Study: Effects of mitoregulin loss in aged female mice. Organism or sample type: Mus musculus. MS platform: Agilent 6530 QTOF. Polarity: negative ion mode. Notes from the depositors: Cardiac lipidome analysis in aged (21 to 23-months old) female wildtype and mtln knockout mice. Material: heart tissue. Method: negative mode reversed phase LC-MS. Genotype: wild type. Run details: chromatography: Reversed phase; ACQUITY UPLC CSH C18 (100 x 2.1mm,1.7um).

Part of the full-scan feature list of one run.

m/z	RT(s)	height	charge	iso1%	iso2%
355.9	19	3.2e2	-	-	-
448.6	35	3.7e2	-	-	-
330.0	44	5.1e2	-	-	-
271.0	46	3.7e2	-	-	-
287.0	46	3.5e2	-	-	-
249.0	47	3.0e2	-	-	-
118.1	48	4.9e2	-	-	-
283.1	48	3.1e2	-	-	-
225.0	48	3.1e2	-	-	-
151.0	48	2.9e2	-	-	-
208.0	48	4.1e2	-	-	-
213.0	48	4.0e2	-	-	-
112.1	48	2.4e2	-	-	-
629.4	49	5.0e2	-	-	-
191.1	49	4.3e2	-	-	-
339.1	49	3.8e2	-	-	-
180.1	49	2.9e2	-	-	-
490.2	50	5.2e2	-	-	-
129.0	50	4.6e2	-	-	-
219.0	50	4.2e2	-	-	-
242.1	50	3.8e2	-	-	-
386.1	50	3.3e2	-	-	-
583.4	50	3.1e2	-	-	-
1095.7	50	4.7e2	1	60	-
157.0	50	3.9e2	-	-	-
236.0	50	3.1e2	-	-	-
115.0	51	4.9e2	-	-	-
201.0	51	4.7e2	-	-	-
119.0	52	3.8e2	-	-	-
387.2	52	3.8e2	-	-	-
129.1	52	2.8e2	-	-	-
508.2	52	2.8e2	-	-	-
389.0	52	2.8e2	-	-	-
241.1	52	2.7e2	-	-	-
239.1	53	2.5e2	-	-	-
121.0	55	4.7e2	-	-	-
228.1	55	3.4e2	-	-	-
333.1	55	4.0e2	-	-	-
329.1	57	3.0e2	-	-	-
177.0	58	3.4e2	-	-	-
502.2	61	3.2e2	-	-	-
193.1	65	4.1e2	-	-	-
511.2	68	3.1e2	-	-	-
211.1	69	5.2e2	-	-	-
629.4	69	3.5e2	-	-	-
313.1	69	2.7e2	-	-	-
187.1	70	4.7e2	-	-	-
360.2	70	4.3e2	-	-	-
503.2	70	3.0e2	-	-	-
228.2	70	4.9e2	-	-	-
241.1	70	4.7e2	-	-	-
164.0	70	3.6e2	-	-	-
244.1	70	2.7e2	-	-	-
299.1	71	4.7e2	-	-	-
253.1	71	3.9e2	-	-	-
159.0	72	4.0e2	-	-	-
125.0	72	3.7e2	-	-	-
1378.9	72	3.1e2	-	-	-
350.1	72	2.9e2	-	-	-
187.1	72	5.0e2	-	-	-
476.2	73	4.2e2	-	-	-
421.2	75	2.4e2	-	-	-
465.2	75	5.2e2	-	-	-
213.1	76	3.8e2	-	-	-
499.4	77	3.1e2	-	-	-
445.2	78	3.1e2	-	-	-
367.1	79	5.3e2	-	-	-
535.2	80	3.7e2	-	-	-
581.3	82	5.1e2	-	-	-
313.2	82	3.8e2	-	-	-
280.2	84	5.2e2	-	-	-
457.3	86	2.7e2	-	-	-
239.2	87	4.6e2	-	-	-
249.1	87	2.6e2	-	-	-
363.2	87	5.0e2	-	-	-
215.2	87	3.4e2	-	-	-
467.3	88	4.9e2	-	-	-
315.3	89	4.8e2	-	-	-
317.2	89	3.9e2	-	-	-
484.3	89	3.6e2	-	-	-
239.2	89	4.4e2	-	-	-
430.3	91	3.0e2	-	-	-
555.3	91	2.8e2	-	-	-
289.1	92	3.7e2	-	-	-
326.2	93	2.8e2	-	-	-
353.2	95	3.2e2	-	-	-
434.2	96	2.8e2	-	-	-
512.2	97	2.9e2	-	-	-
386.2	99	3.3e2	-	-	-
221.2	114	2.7e2	-	-	-
589.3	116	3.8e2	-	-	-
500.3	117	3.2e2	-	-	-
362.2	118	2.7e2	-	-	-
318.7	123	4.8e2	-	-	-
367.2	123	4.3e2	-	-	-
553.3	124	4.4e2	-	-	-
279.2	129	3.3e2	-	-	-
591.3	138	3.8e2	-	-	-
623.3	139	2.7e2	-	-	-
648.3	140	4.5e2	-	-	-
1035.7	143	3.5e2	-	-	-
242.2	145	3.7e2	-	-	-
583.3	146	3.0e2	-	-	-
255.2	150	5.2e2	-	-	-
144.1	152	3.4e2	-	-	-
444.3	153	3.9e2	-	-	-
487.3	156	5.1e2	-	-	-
572.4	156	4.7e2	-	-	-
478.3	161	4.1e2	-	-	-
297.2	163	4.3e2	-	-	-
470.3	164	4.6e2	-	-	-
144.1	164	3.5e2	-	-	-
281.2	165	5.1e2	-	-	-
436.3	168	4.4e2	-	-	-
475.3	171	3.3e2	-	-	-
554.3	174	5.1e2	-	-	-
565.1	180	4.6e2	-	-	-
423.3	190	3.3e2	-	-	-
276.8	200	2.7e2	-	-	-
302.2	203	3.0e2	-	-	-
636.3	212	5.1e2	-	-	-
277.2	216	3.4e2	-	-	-
359.2	217	3.7e2	-	-	-
449.3	219	5.1e2	-	-	-
370.3	219	3.6e2	-	-	-
473.3	219	3.0e2	-	-	-
564.3	219	4.0e2	-	-	-
673.3	221	3.8e2	-	-	-
764.2	224	2.6e2	-	-	-
963.5	225	4.8e2	-	-	-
783.3	227	4.3e2	-	-	-
757.6	227	3.8e2	-	-	-
653.4	227	3.5e2	-	-	-
680.3	229	4.2e2	-	-	-
318.7	229	3.2e2	-	-	-
467.3	232	4.6e2	-	-	-
681.4	232	3.1e2	-	-	-
367.2	233	5.1e2	-	-	-
466.3	233	4.0e2	-	-	-
378.3	233	3.9e2	-	-	-
554.4	234	2.5e2	-	-	-
124.0	236	3.4e2	-	-	-
311.2	242	3.6e2	-	-	-
325.2	242	3.4e2	-	-	-
124.0	242	4.0e2	-	-	-
339.2	242	2.8e2	-	-	-
299.3	244	4.1e2	-	-	-
477.3	246	3.1e2	-	-	-
100.9	246	2.5e2	-	-	-
463.3	247	4.2e2	-	-	-
360.2	248	5.2e2	-	-	-
459.2	249	5.0e2	-	-	-
305.2	253	3.6e2	-	-	-
372.3	254	3.9e2	-	-	-
375.2	254	3.4e2	-	-	-
596.4	256	4.2e2	-	-	-
276.8	263	3.0e2	-	-	-
374.3	264	4.1e2	-	-	-
533.3	264	4.7e2	-	-	-
647.5	264	4.4e2	-	-	-
594.5	264	3.9e2	-	-	-
437.3	264	3.5e2	-	-	-
499.4	264	2.7e2	-	-	-
481.3	265	4.4e2	-	-	-
323.2	265	4.1e2	-	-	-
473.3	265	4.1e2	-	-	-
367.2	266	4.8e2	-	-	-
838.5	266	4.3e2	-	-	-
299.3	266	3.9e2	-	-	-
293.1	266	3.2e2	-	-	-
533.5	266	3.1e2	-	-	-
327.2	266	3.1e2	-	-	-
485.3	266	3.2e2	-	-	-
492.4	267	3.2e2	-	-	-
512.5	268	4.3e2	-	-	-
410.3	269	3.7e2	-	-	-
540.3	269	2.7e2	-	-	-
469.4	270	4.6e2	-	-	-
446.3	270	3.4e2	-	-	-
313.1	271	4.6e2	-	-	-
875.5	271	3.2e2	-	-	-
493.2	271	3.6e2	-	-	-
722.6	273	4.8e2	-	-	-
564.3	273	3.9e2	-	-	-
100.9	274	3.4e2	-	-	-
682.4	278	3.7e2	-	-	-
760.4	281	3.3e2	-	-	-
735.3	282	3.1e2	-	-	-
276.8	288	3.3e2	-	-	-
269.2	288	3.5e2	-	-	-
671.3	290	3.0e2	-	-	-
866.6	291	4.0e2	-	-	-
318.7	298	2.6e2	-	-	-
404.3	303	3.8e2	-	-	-
585.3	304	5.0e2	-	-	-
590.4	304	3.6e2	-	-	-
586.3	305	3.4e2	-	-	-
822.5	310	4.7e2	-	-	-
933.5	310	4.4e2	-	-	-
606.4	310	4.2e2	-	-	-
465.3	312	2.7e2	-	-	-
628.5	313	3.6e2	-	-	-
521.3	313	3.9e2	-	-	-
100.9	314	4.0e2	-	-	-
449.3	314	2.3e2	-	-	-
710.4	317	5.2e2	-	-	-
863.5	318	2.9e2	-	-	-
870.5	319	4.9e2	-	-	-
951.6	324	4.1e2	-	-	-
978.6	325	3.1e2	-	-	-
276.8	326	3.0e2	-	-	-
866.5	327	4.7e2	-	-	-
665.4	327	3.6e2	-	-	-
318.7	328	3.8e2	-	-	-
574.4	330	4.8e2	-	-	-
553.2	331	4.2e2	-	-	-
551.2	331	3.5e2	-	-	-
618.5	334	5.1e2	-	-	-
846.5	335	4.4e2	1	68	-
346.2	337	4.6e2	-	-	-
449.3	337	3.0e2	-	-	-
894.6	338	4.9e2	-	-	-
811.4	338	4.1e2	-	-	-
621.4	341	3.0e2	-	-	-
793.5	342	3.5e2	-	-	-
869.5	342	4.2e2	1	80	-
239.1	344	4.5e2	-	-	-
501.2	345	3.3e2	-	-	-
652.5	347	4.2e2	-	-	-
866.6	349	4.1e2	-	-	-
183.0	349	2.5e2	-	-	-
846.5	350	3.3e2	-	-	-
807.5	352	3.3e2	-	-	-
318.7	352	2.3e2	-	-	-
440.4	352	5.2e2	-	-	-
449.3	353	4.4e2	-	-	-
492.4	354	3.2e2	-	-	-
798.5	354	2.7e2	-	-	-
409.3	357	4.5e2	-	-	-
899.6	357	4.4e2	-	-	-
811.4	357	4.3e2	-	-	-
875.6	359	3.2e2	-	-	-
632.5	364	4.2e2	-	-	-
804.5	365	2.9e2	-	-	-
907.5	366	4.1e2	-	-	-
916.5	366	3.3e2	-	-	-
811.5	367	4.5e2	-	-	-
661.3	368	4.0e2	-	-	-
1205.7	368	3.7e2	-	-	-
1243.7	369	3.0e2	-	-	-
492.4	372	3.2e2	-	-	-
786.5	372	3.1e2	-	-	-
736.5	373	4.3e2	-	-	-
814.5	375	3.0e2	-	-	-
864.5	375	2.9e2	-	-	-
804.5	377	3.2e2	-	-	-
819.5	378	3.0e2	-	-	-
816.5	379	3.1e2	-	-	-
807.5	379	2.9e2	-	-	-
1104.8	382	4.7e2	1	75	-
924.6	384	4.5e2	-	-	-
832.5	384	4.2e2	-	-	-
449.3	384	3.4e2	-	-	-
239.1	385	4.4e2	-	-	-
821.5	386	4.1e2	-	-	-
1566.0	387	3.9e2	1	94	-
377.3	393	2.9e2	-	-	-
996.7	394	3.6e2	-	-	-
871.5	396	4.3e2	1	54	-
894.6	396	3.7e2	-	-	-
725.5	397	2.7e2	-	-	-
832.5	398	3.8e2	-	-	-
784.5	399	3.9e2	-	-	-
810.6	401	2.5e2	-	-	-
866.6	401	5.1e2	-	-	-
902.6	402	3.8e2	-	-	-
822.6	402	3.0e2	-	-	-
919.6	404	3.6e2	-	-	-
1546.1	404	3.0e2	-	-	-
235.7	406	3.8e2	-	-	-
235.8	406	4.7e2	-	-	-
137.2	406	3.7e2	-	-	-
137.3	406	3.5e2	-	-	-
924.6	406	3.4e2	-	-	-
969.6	407	3.5e2	-	-	-
694.5	413	5.0e2	-	-	-
908.6	413	4.1e2	-	-	-
784.6	413	4.0e2	-	-	-
958.5	414	5.2e2	-	-	-
866.5	414	4.9e2	-	-	-
797.5	414	4.7e2	-	-	-
893.6	414	4.2e2	-	-	-
769.5	414	3.8e2	-	-	-
825.6	414	2.7e2	-	-	-
311.2	414	4.8e2	-	-	-
817.5	414	4.7e2	-	-	-
165.0	414	3.1e2	-	-	-
831.6	414	2.7e2	-	-	-
865.5	415	5.3e2	-	-	-
875.6	415	3.4e2	-	-	-
113.0	416	4.4e2	-	-	-
569.3	416	3.5e2	-	-	-
643.3	416	3.5e2	-	-	-
631.3	416	3.2e2	-	-	-
443.2	417	4.9e2	-	-	-
1015.7	417	4.1e2	-	-	-
1616.1	418	3.9e2	-	-	-
894.5	418	3.6e2	-	-	-
848.5	423	3.7e2	-	-	-
723.5	423	4.6e2	-	-	-
1660.1	423	4.6e2	1	78	-
758.5	425	5.0e2	-	-	-
832.5	425	3.9e2	-	-	-
1617.1	425	3.0e2	-	-	-
1584.1	426	4.7e2	1	89	-
1642.1	426	4.7e2	1	110	-
1624.1	428	5.1e2	1	98	-
870.5	429	3.8e2	-	-	-
1622.1	431	3.5e2	1	83	-
875.6	431	2.7e2	-	-	-
1618.1	432	3.7e2	1	105	-
688.5	432	2.9e2	-	-	-
1529.0	433	2.7e2	-	-	-
1523.1	434	3.7e2	-	-	-
824.5	435	4.4e2	-	-	-
1620.1	435	3.8e2	1	110	-
301.2	436	4.7e2	-	-	-
819.5	436	3.1e2	-	-	-
794.5	436	4.2e2	-	-	-
904.6	436	2.9e2	-	-	-
443.2	437	4.0e2	-	-	-
492.4	437	2.6e2	-	-	-
635.4	438	4.5e2	-	-	-
823.5	438	3.5e2	-	-	-
113.0	438	3.4e2	-	-	-
1573.1	439	2.8e2	-	-	-
1517.1	440	3.6e2	1	82	-
736.5	441	3.8e2	-	-	-
1536.0	444	4.0e2	1	101	-
1553.1	445	4.0e2	-	-	-
1542.1	445	4.7e2	1	88	-
874.6	447	4.7e2	-	-	-
974.7	447	3.9e2	-	-	-
899.6	447	3.6e2	-	-	-
568.5	448	4.7e2	-	-	-
856.6	448	4.5e2	-	-	-
1564.1	448	3.4e2	1	91	-
1173.8	449	4.9e2	1	72	-
900.5	449	4.6e2	-	-	-
600.5	450	3.2e2	-	-	-
1578.1	450	2.9e2	-	-	-
443.2	453	4.0e2	-	-	-
113.0	453	3.0e2	-	-	-
751.5	453	3.6e2	-	-	-
1580.1	454	4.2e2	1	115	-
870.6	457	3.8e2	-	-	-
895.6	457	3.0e2	-	-	-
1600.1	457	3.0e2	-	-	-
960.5	458	3.2e2	-	-	-
869.6	459	4.2e2	-	-	-
1624.1	460	3.6e2	1	107	-
837.6	463	4.7e2	-	-	-
1510.1	463	2.6e2	-	-	-
1087.7	464	3.6e2	-	-	-
586.3	465	4.8e2	-	-	-
1508.1	465	5.2e2	1	101	-
866.6	466	4.4e2	-	-	-
787.5	466	2.8e2	-	-	-
834.6	467	4.5e2	-	-	-
1561.2	468	4.1e2	-	-	-
853.6	468	3.6e2	-	-	-
874.6	468	3.4e2	-	-	-
744.6	468	3.2e2	-	-	-
839.6	468	4.2e2	-	-	-
863.6	468	2.8e2	-	-	-
876.6	468	2.7e2	-	-	-
113.0	468	2.4e2	-	-	-
827.6	469	5.2e2	-	-	-
862.6	471	3.6e2	-	-	-
844.6	471	3.5e2	-	-	-
626.4	472	4.0e2	-	-	-
1328.0	474	5.0e2	1	84	-
664.4	477	4.5e2	-	-	-
1567.1	477	3.9e2	1	109	-
1540.1	478	4.4e2	1	104	-
700.5	479	3.5e2	-	-	-
936.6	480	2.5e2	-	-	-
726.5	481	3.8e2	-	-	-
625.5	483	3.5e2	-	-	-
820.6	483	2.7e2	-	-	-
1614.1	486	3.7e2	1	82	-
780.6	486	2.5e2	-	-	-
1511.1	488	3.2e2	-	-	-
1572.1	489	2.9e2	-	-	-
876.6	490	2.6e2	-	-	-
635.5	493	2.9e2	-	-	-
113.0	494	4.5e2	-	-	-
712.5	495	3.1e2	-	-	-
1608.1	497	3.4e2	1	117	-
1526.1	497	3.4e2	1	92	-
